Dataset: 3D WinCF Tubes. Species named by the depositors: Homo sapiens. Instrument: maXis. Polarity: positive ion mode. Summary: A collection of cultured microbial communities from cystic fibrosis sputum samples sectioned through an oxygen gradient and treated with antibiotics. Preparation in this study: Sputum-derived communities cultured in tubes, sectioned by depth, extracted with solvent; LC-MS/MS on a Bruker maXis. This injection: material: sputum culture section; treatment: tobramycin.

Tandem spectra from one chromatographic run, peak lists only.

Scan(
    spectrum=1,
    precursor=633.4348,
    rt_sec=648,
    mz=[633.433, 631.573, 618.465, 578.367, 525.425, 522.324, 521.419, 521.308, 489.495, 467.251, 433.428, 420.013, 409.185, 297.143, 283.256, 255.126, 254.222, 254.108, 253.101, 252.270, 241.069, 239.050, 229.068, 224.151, 217.083, 207.096, 195.073, 191.025, 189.164, 170.079, 162.021, 159.142, 158.962, 151.060, 147.118, 137.107],
    intensity=[100, 7, 7, 7, 8, 20, 12, 47, 8, 7, 8, 9, 8, 12, 7, 10, 9, 8, 9, 7, 26, 12, 7, 7, 7, 8, 8, 7, 9, 13, 11, 10, 8, 9, 9, 9]
)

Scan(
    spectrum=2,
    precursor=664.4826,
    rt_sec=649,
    mz=[664.475, 662.618, 662.496, 661.649, 661.499, 661.469, 604.459, 553.352, 552.359, 551.399, 548.400, 523.509, 506.346, 492.345, 461.270, 448.934, 441.251, 438.238, 420.229, 405.299, 362.193, 325.256, 324.144, 299.305, 297.290, 252.260, 233.020, 195.136, 180.044, 173.150, 162.095, 126.099, 125.086, 115.131, 86.093, 81.069],
    intensity=[64, 12, 100, 14, 13, 18, 17, 27, 18, 17, 9, 11, 10, 10, 9, 10, 9, 9, 9, 10, 9, 9, 9, 10, 11, 12, 10, 9, 12, 10, 9, 11, 10, 12, 10, 13]
)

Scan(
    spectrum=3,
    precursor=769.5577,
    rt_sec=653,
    mz=[767.673, 766.528, 727.621, 661.453, 643.516, 641.513, 629.613, 628.535, 627.536, 625.525, 615.521, 603.534, 595.370, 586.505, 525.420, 508.358, 455.371, 341.301, 339.145, 338.124, 337.205, 331.285, 310.124, 297.279, 196.086, 194.996, 184.073, 183.068, 177.111, 164.004, 157.095, 120.965, 120.105, 111.079, 101.078, 86.089],
    intensity=[16, 14, 16, 15, 15, 19, 12, 21, 41, 18, 14, 23, 16, 20, 13, 14, 12, 25, 13, 23, 14, 13, 21, 12, 13, 13, 100, 13, 14, 30, 13, 22, 12, 16, 12, 14]
)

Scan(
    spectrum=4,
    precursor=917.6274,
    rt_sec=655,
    mz=[917.637, 915.741, 915.601, 915.200, 914.601, 913.624, 858.624, 855.580, 782.565, 780.547, 730.965, 722.552, 661.468, 517.287, 482.239, 418.178, 406.151, 393.208, 382.178, 380.187, 379.200, 379.172, 372.189, 352.117, 349.173, 324.059, 311.108, 261.216, 249.185, 247.121, 207.124, 165.113, 125.072, 124.080, 123.088, 107.068],
    intensity=[58, 12, 78, 14, 100, 18, 26, 21, 15, 25, 17, 12, 11, 14, 13, 12, 12, 15, 12, 13, 13, 21, 16, 15, 13, 15, 23, 12, 11, 13, 15, 14, 15, 15, 13, 22]
)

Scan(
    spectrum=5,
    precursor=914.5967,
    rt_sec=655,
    mz=[914.596, 911.736, 910.662, 855.580, 835.627, 781.577, 780.547, 722.552, 687.648, 537.311, 512.276, 502.287, 498.268, 491.066, 481.242, 480.246, 463.270, 426.181, 420.197, 419.191, 418.183, 407.166, 388.237, 383.174, 378.190, 351.106, 318.849, 312.116, 311.105, 291.098, 282.935, 218.926, 212.175, 151.955, 124.080, 101.066],
    intensity=[100, 12, 14, 19, 13, 15, 15, 13, 14, 14, 13, 13, 16, 15, 14, 14, 14, 17, 18, 15, 20, 22, 12, 12, 13, 27, 14, 12, 12, 14, 14, 12, 13, 14, 12, 13]
)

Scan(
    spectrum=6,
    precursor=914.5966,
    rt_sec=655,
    mz=[914.589, 911.640, 858.624, 857.588, 856.603, 855.569, 782.596, 780.559, 510.361, 507.186, 475.245, 460.254, 446.250, 445.239, 425.200, 419.183, 418.186, 408.168, 390.155, 383.170, 378.189, 377.116, 369.108, 361.220, 351.108, 339.149, 333.100, 332.653, 315.086, 306.000, 304.115, 295.069, 283.052, 258.250, 208.144, 157.109],
    intensity=[100, 14, 15, 15, 13, 20, 20, 14, 16, 13, 19, 14, 13, 16, 13, 25, 18, 13, 14, 16, 47, 15, 15, 19, 52, 15, 16, 15, 13, 15, 17, 13, 15, 14, 15, 15]
)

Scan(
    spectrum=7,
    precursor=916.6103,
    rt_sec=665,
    mz=[916.606, 914.741, 914.594, 913.636, 913.045, 912.670, 912.627, 898.240, 856.609, 855.598, 796.546, 780.556, 750.193, 723.581, 551.347, 539.301, 481.239, 408.163, 407.162, 381.145, 379.192, 375.164, 369.113, 352.101, 351.108, 333.091, 323.085, 322.239, 321.137, 315.096, 287.176, 208.106, 207.158, 166.104, 164.987, 101.066],
    intensity=[100, 17, 58, 28, 11, 14, 12, 13, 12, 11, 13, 18, 12, 11, 14, 11, 12, 12, 14, 15, 22, 12, 11, 19, 23, 13, 14, 12, 12, 13, 14, 13, 11, 12, 13, 19]
)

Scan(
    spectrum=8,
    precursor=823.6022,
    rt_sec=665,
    mz=[821.596, 821.537, 819.562, 768.389, 713.464, 647.461, 534.375, 505.284, 504.295, 477.308, 449.235, 448.228, 393.169, 392.170, 389.207, 375.161, 374.158, 361.208, 356.144, 352.172, 350.157, 335.169, 334.163, 332.147, 328.154, 316.163, 315.201, 314.136, 305.971, 302.171, 295.106, 283.116, 277.105, 232.094, 184.072, 163.110],
    intensity=[14, 21, 20, 15, 18, 18, 15, 17, 31, 18, 30, 74, 15, 49, 19, 37, 93, 18, 16, 78, 20, 27, 100, 24, 19, 18, 15, 19, 18, 22, 15, 32, 25, 16, 14, 14]
)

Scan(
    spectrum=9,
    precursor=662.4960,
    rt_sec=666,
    mz=[662.500, 660.639, 660.465, 660.093, 623.580, 621.284, 604.615, 560.516, 551.382, 550.513, 550.376, 549.329, 514.387, 478.326, 466.273, 448.289, 443.478, 421.297, 365.095, 364.245, 335.218, 332.171, 323.015, 321.242, 309.176, 308.178, 279.232, 277.173, 263.234, 239.124, 216.821, 193.113, 173.115, 133.082, 109.097, 107.080],
    intensity=[100, 13, 12, 7, 8, 11, 12, 8, 19, 10, 12, 7, 7, 13, 8, 8, 8, 10, 9, 9, 8, 12, 7, 7, 9, 9, 9, 8, 11, 9, 7, 8, 9, 10, 12, 8]
)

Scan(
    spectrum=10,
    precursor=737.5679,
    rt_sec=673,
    mz=[735.496, 735.429, 697.496, 619.528, 599.490, 597.462, 575.513, 438.291, 404.199, 349.144, 348.144, 330.132, 328.166, 326.160, 319.669, 309.152, 308.148, 307.135, 306.132, 302.140, 290.135, 288.119, 269.100, 256.134, 253.068, 251.091, 244.133, 233.079, 230.153, 224.833, 184.071, 181.048, 144.076, 131.067, 120.982, 101.070],
    intensity=[15, 7, 7, 8, 8, 10, 8, 10, 12, 9, 61, 14, 10, 19, 7, 9, 100, 16, 18, 16, 24, 12, 33, 9, 9, 21, 9, 14, 7, 7, 23, 16, 7, 7, 7, 7]
)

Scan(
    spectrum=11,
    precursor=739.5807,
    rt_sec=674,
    mz=[438.280, 381.230, 348.149, 339.111, 330.130, 326.156, 324.139, 311.112, 309.151, 308.147, 307.137, 306.134, 304.160, 302.180, 302.140, 290.137, 288.119, 270.106, 269.144, 269.100, 262.141, 258.146, 251.090, 244.133, 237.137, 235.137, 234.148, 234.088, 233.077, 224.101, 223.096, 215.066, 211.054, 205.082, 189.087, 164.006],
    intensity=[4, 7, 4, 3, 4, 5, 3, 4, 7, 56, 3, 8, 3, 3, 4, 11, 3, 9, 4, 100, 4, 3, 68, 4, 3, 3, 4, 3, 11, 3, 8, 3, 3, 8, 2, 5]
)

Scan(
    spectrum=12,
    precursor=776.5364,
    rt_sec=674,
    mz=[776.534, 774.564, 774.517, 773.635, 772.590, 759.639, 721.479, 717.596, 715.503, 664.417, 661.624, 646.418, 630.425, 607.356, 597.484, 591.152, 587.547, 575.508, 563.396, 524.318, 501.098, 491.339, 397.377, 391.278, 326.131, 305.249, 298.027, 265.251, 264.268, 233.171, 233.077, 184.071, 173.149, 146.978, 133.084, 115.103],
    intensity=[100, 9, 21, 10, 10, 10, 32, 9, 10, 14, 11, 9, 9, 11, 29, 9, 10, 28, 10, 9, 9, 10, 11, 11, 10, 9, 12, 11, 10, 10, 9, 38, 11, 45, 11, 10]
)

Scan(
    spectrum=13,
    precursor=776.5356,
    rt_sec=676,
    mz=[776.534, 774.539, 774.505, 735.550, 721.472, 719.468, 664.403, 663.400, 661.603, 641.523, 639.481, 607.356, 606.416, 602.516, 597.478, 587.547, 576.503, 575.507, 573.495, 522.412, 504.294, 451.396, 325.090, 298.106, 263.093, 221.152, 185.109, 184.071, 166.090, 165.054, 164.992, 161.131, 146.977, 93.065, 87.036, 86.091],
    intensity=[100, 14, 8, 7, 23, 10, 7, 15, 7, 11, 7, 7, 8, 8, 31, 8, 7, 7, 8, 7, 8, 7, 8, 7, 7, 8, 9, 28, 9, 7, 8, 7, 29, 8, 8, 10]
)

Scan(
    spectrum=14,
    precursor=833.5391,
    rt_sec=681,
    mz=[833.538, 831.584, 830.580, 829.580, 774.522, 772.337, 731.562, 625.549, 571.465, 476.309, 431.159, 403.214, 364.176, 356.139, 352.172, 346.162, 319.215, 317.746, 316.139, 306.167, 301.051, 300.161, 297.119, 296.119, 295.121, 278.107, 272.136, 264.274, 259.100, 249.100, 229.149, 224.899, 221.140, 215.165, 184.072, 88.942],
    intensity=[63, 53, 47, 17, 17, 17, 19, 17, 21, 34, 15, 19, 100, 21, 20, 80, 16, 15, 16, 20, 17, 21, 17, 30, 46, 17, 22, 18, 20, 16, 19, 16, 19, 16, 17, 20]
)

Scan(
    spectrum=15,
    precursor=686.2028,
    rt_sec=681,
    mz=[684.578, 682.591, 617.575, 615.496, 489.065, 481.305, 476.008, 474.994, 431.086, 430.085, 429.091, 361.030, 360.031, 359.026, 357.065, 356.072, 355.071, 343.074, 343.015, 342.014, 341.017, 309.125, 299.057, 287.006, 285.009, 239.096, 226.045, 225.074, 225.040, 224.062, 223.079, 222.123, 222.086, 221.085, 204.131, 149.043],
    intensity=[13, 16, 12, 24, 14, 12, 20, 17, 30, 36, 100, 12, 38, 100, 14, 18, 85, 13, 22, 24, 34, 18, 40, 19, 15, 62, 22, 28, 45, 13, 17, 13, 23, 83, 12, 26]
)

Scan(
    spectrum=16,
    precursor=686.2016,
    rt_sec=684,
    mz=[684.192, 490.056, 474.996, 431.090, 430.094, 429.088, 420.992, 418.991, 362.028, 361.030, 360.026, 359.027, 357.071, 356.069, 355.068, 342.020, 341.018, 299.058, 295.101, 286.009, 285.007, 282.051, 281.050, 243.090, 241.087, 240.091, 239.094, 228.036, 227.033, 225.074, 225.041, 223.062, 221.085, 207.030, 167.051, 149.041],
    intensity=[17, 15, 14, 14, 76, 81, 15, 13, 19, 21, 44, 79, 26, 35, 100, 20, 51, 31, 18, 20, 27, 19, 19, 17, 21, 26, 69, 19, 15, 64, 43, 18, 30, 15, 24, 45]
)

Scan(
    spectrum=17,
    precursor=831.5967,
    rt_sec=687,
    mz=[831.595, 829.570, 828.629, 810.659, 769.468, 754.557, 719.464, 662.465, 661.463, 447.347, 441.255, 385.213, 379.207, 373.077, 356.130, 347.177, 346.165, 325.087, 296.123, 295.112, 277.107, 276.036, 265.277, 264.264, 249.111, 193.146, 191.094, 191.003, 184.072, 170.134, 164.003, 151.067, 146.981, 101.089, 99.085, 74.880],
    intensity=[59, 30, 15, 15, 31, 18, 17, 46, 22, 16, 16, 16, 15, 16, 15, 15, 27, 15, 16, 100, 21, 15, 21, 30, 22, 16, 19, 15, 30, 15, 18, 15, 18, 17, 24, 15]
)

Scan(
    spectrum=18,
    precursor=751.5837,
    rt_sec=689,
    mz=[749.534, 748.523, 747.502, 713.401, 712.384, 711.378, 710.382, 709.381, 696.511, 689.512, 688.519, 667.545, 666.539, 620.360, 497.275, 451.287, 450.285, 338.160, 322.153, 321.154, 320.150, 303.139, 302.138, 292.154, 289.192, 275.144, 274.141, 269.101, 257.135, 256.130, 253.068, 252.093, 251.088, 246.145, 228.136, 184.070],
    intensity=[10, 15, 5, 2, 3, 4, 10, 9, 7, 7, 9, 2, 2, 2, 2, 3, 9, 14, 4, 21, 100, 3, 16, 6, 2, 6, 9, 3, 3, 6, 4, 3, 3, 8, 4, 3]
)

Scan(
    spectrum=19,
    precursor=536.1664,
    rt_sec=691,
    mz=[534.511, 466.429, 447.335, 417.043, 415.036, 380.351, 360.289, 359.031, 344.981, 341.003, 326.986, 301.059, 300.059, 299.308, 299.061, 283.280, 283.022, 282.279, 281.051, 265.017, 262.246, 251.176, 250.250, 239.089, 225.044, 223.068, 207.036, 169.054, 167.054, 165.131, 151.042, 150.062, 149.042, 147.064, 121.096, 109.093],
    intensity=[8, 8, 8, 11, 12, 11, 11, 11, 19, 10, 10, 10, 21, 11, 100, 8, 12, 45, 47, 10, 13, 11, 10, 10, 15, 8, 8, 9, 19, 9, 8, 9, 32, 52, 12, 8]
)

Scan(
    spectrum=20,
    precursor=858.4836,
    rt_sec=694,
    mz=[856.616, 574.305, 573.293, 477.283, 429.243, 428.254, 427.314, 427.251, 425.194, 415.204, 413.216, 388.186, 361.081, 358.061, 343.663, 337.102, 334.280, 291.091, 285.173, 283.262, 281.141, 279.122, 261.213, 249.156, 223.104, 181.078, 173.055, 146.942, 145.044, 138.098, 135.078, 134.851, 133.061, 124.084, 122.097, 119.082],
    intensity=[11, 14, 11, 12, 20, 47, 11, 71, 11, 13, 13, 11, 11, 11, 14, 11, 11, 11, 11, 11, 12, 11, 11, 11, 11, 12, 12, 14, 14, 15, 12, 11, 11, 25, 11, 100]
)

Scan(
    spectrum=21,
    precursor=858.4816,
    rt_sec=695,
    mz=[856.480, 855.612, 842.467, 661.483, 575.308, 574.312, 573.308, 569.356, 473.123, 429.249, 428.252, 427.247, 414.223, 413.215, 382.147, 381.151, 320.152, 295.118, 281.986, 281.095, 263.089, 245.094, 242.100, 231.123, 220.092, 215.104, 147.072, 137.104, 135.096, 133.066, 127.036, 126.101, 125.086, 124.082, 120.086, 119.082],
    intensity=[10, 11, 10, 10, 12, 16, 25, 11, 10, 25, 27, 68, 9, 22, 12, 10, 12, 10, 13, 9, 10, 10, 10, 10, 10, 10, 10, 12, 10, 9, 11, 10, 11, 22, 26, 100]
)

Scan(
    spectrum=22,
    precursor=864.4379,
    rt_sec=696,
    mz=[864.442, 862.668, 862.583, 861.567, 845.094, 844.985, 823.535, 816.232, 739.659, 725.054, 719.727, 658.588, 608.464, 543.494, 446.154, 429.246, 428.257, 425.177, 414.207, 413.216, 374.207, 366.164, 328.159, 320.145, 290.955, 283.022, 265.147, 253.123, 215.107, 211.062, 196.992, 145.058, 140.067, 130.100, 129.049, 119.080],
    intensity=[100, 9, 15, 31, 9, 11, 9, 8, 10, 12, 12, 10, 9, 11, 8, 19, 15, 9, 9, 12, 8, 10, 9, 9, 8, 9, 12, 8, 10, 9, 8, 11, 9, 9, 14, 10]
)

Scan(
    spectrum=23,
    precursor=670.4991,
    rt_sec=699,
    mz=[670.500, 668.623, 599.688, 560.271, 559.379, 558.489, 558.374, 557.493, 497.380, 484.296, 448.251, 446.244, 405.033, 357.869, 354.186, 339.295, 337.232, 334.122, 283.253, 277.122, 276.121, 273.179, 261.212, 250.142, 248.137, 247.271, 242.093, 239.089, 221.077, 193.118, 193.096, 177.124, 177.087, 175.130, 152.082, 147.120],
    intensity=[100, 3, 2, 3, 10, 2, 27, 2, 2, 2, 2, 10, 3, 3, 3, 2, 4, 3, 2, 6, 4, 2, 2, 2, 2, 2, 2, 4, 3, 3, 3, 2, 4, 3, 3, 3]
)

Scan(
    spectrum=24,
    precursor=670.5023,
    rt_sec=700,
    mz=[670.501, 667.671, 561.388, 560.377, 559.374, 558.376, 556.730, 545.605, 514.524, 511.754, 496.588, 447.250, 446.251, 428.237, 425.313, 409.310, 363.760, 337.229, 336.144, 335.120, 334.126, 316.121, 292.749, 278.128, 277.125, 265.179, 240.099, 239.090, 209.143, 204.137, 199.062, 179.098, 177.084, 118.085, 116.063, 109.097],
    intensity=[100, 2, 3, 4, 8, 34, 2, 2, 4, 3, 3, 5, 7, 5, 2, 3, 2, 4, 3, 3, 4, 3, 3, 4, 4, 3, 2, 3, 3, 5, 3, 3, 6, 3, 2, 3]
)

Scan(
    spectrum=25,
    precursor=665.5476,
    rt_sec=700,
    mz=[663.475, 663.433, 662.480, 558.378, 490.305, 295.141, 294.133, 277.123, 276.122, 275.977, 270.091, 250.142, 248.130, 232.124, 211.207, 208.069, 205.141, 204.225, 204.196, 204.175, 204.138, 203.123, 193.083, 181.051, 179.066, 177.127, 175.128, 174.123, 160.076, 159.114, 148.120, 148.076, 147.113, 121.062, 113.129, 95.081],
    intensity=[10, 6, 9, 5, 5, 8, 34, 18, 100, 6, 5, 13, 14, 8, 5, 7, 4, 5, 6, 6, 45, 7, 7, 7, 5, 10, 10, 11, 5, 7, 5, 5, 5, 5, 6, 5]
)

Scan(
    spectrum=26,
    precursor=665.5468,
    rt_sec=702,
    mz=[663.429, 558.374, 475.432, 440.238, 400.225, 296.136, 295.136, 294.133, 278.124, 277.125, 276.122, 274.892, 266.980, 251.149, 250.139, 248.126, 238.302, 233.132, 232.132, 230.113, 205.139, 204.136, 203.105, 202.121, 192.159, 177.128, 174.125, 174.103, 150.086, 147.114, 143.078, 135.078, 121.062, 115.091, 105.064, 78.970],
    intensity=[4, 8, 4, 4, 4, 5, 8, 34, 4, 19, 100, 4, 4, 6, 8, 14, 4, 4, 6, 4, 8, 71, 4, 4, 4, 6, 13, 5, 6, 12, 4, 4, 12, 4, 4, 5]
)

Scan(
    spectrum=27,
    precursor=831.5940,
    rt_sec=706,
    mz=[831.598, 829.471, 771.496, 769.481, 768.562, 765.088, 763.978, 763.500, 719.407, 675.488, 666.626, 614.332, 591.335, 550.033, 503.093, 454.357, 448.238, 439.211, 430.081, 426.256, 356.070, 328.104, 285.087, 267.083, 262.071, 251.115, 249.068, 247.163, 247.121, 235.108, 221.084, 220.100, 185.072, 184.071, 175.101, 124.091],
    intensity=[100, 12, 11, 11, 11, 11, 10, 11, 13, 14, 11, 11, 11, 12, 11, 14, 11, 14, 12, 11, 12, 10, 11, 12, 11, 11, 11, 35, 11, 11, 13, 14, 22, 11, 11, 11]
)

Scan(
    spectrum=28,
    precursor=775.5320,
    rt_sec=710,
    mz=[775.532, 717.531, 691.604, 664.589, 628.534, 588.159, 587.417, 575.505, 574.438, 547.486, 533.313, 494.989, 477.349, 467.381, 439.223, 386.156, 383.154, 348.196, 283.076, 276.121, 270.243, 266.072, 265.068, 261.168, 254.056, 248.053, 222.090, 221.081, 191.105, 190.127, 189.101, 185.079, 184.072, 146.978, 133.080, 125.081],
    intensity=[100, 11, 9, 10, 11, 9, 10, 16, 11, 9, 9, 10, 9, 9, 13, 11, 11, 10, 10, 10, 12, 13, 22, 9, 10, 12, 9, 9, 9, 11, 16, 9, 29, 14, 10, 9]
)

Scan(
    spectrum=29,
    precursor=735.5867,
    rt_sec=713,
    mz=[735.589, 695.461, 652.543, 651.530, 631.648, 615.496, 612.944, 598.482, 577.528, 539.402, 522.395, 521.394, 512.334, 493.328, 410.276, 394.268, 392.263, 391.258, 379.703, 309.113, 307.076, 306.139, 297.142, 285.109, 280.139, 279.138, 275.151, 253.066, 233.134, 191.061, 185.080, 184.073, 168.140, 133.100, 121.093, 79.050],
    intensity=[28, 11, 11, 14, 8, 9, 7, 7, 9, 12, 12, 50, 8, 8, 8, 7, 25, 100, 7, 8, 10, 7, 8, 7, 7, 13, 7, 17, 8, 8, 9, 47, 9, 7, 8, 10]
)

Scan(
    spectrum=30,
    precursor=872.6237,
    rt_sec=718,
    mz=[872.624, 870.614, 869.721, 868.790, 839.563, 788.592, 726.560, 705.544, 704.467, 682.492, 670.384, 644.433, 621.419, 593.359, 567.386, 566.401, 532.328, 493.395, 492.243, 481.279, 478.353, 437.210, 393.366, 379.181, 362.158, 353.177, 349.177, 341.166, 334.153, 325.123, 324.109, 323.111, 305.102, 290.082, 225.874, 150.113],
    intensity=[100, 27, 29, 16, 14, 15, 14, 16, 14, 15, 14, 13, 14, 15, 15, 14, 15, 14, 16, 15, 14, 18, 13, 14, 30, 15, 16, 13, 13, 19, 14, 31, 15, 16, 15, 18]
)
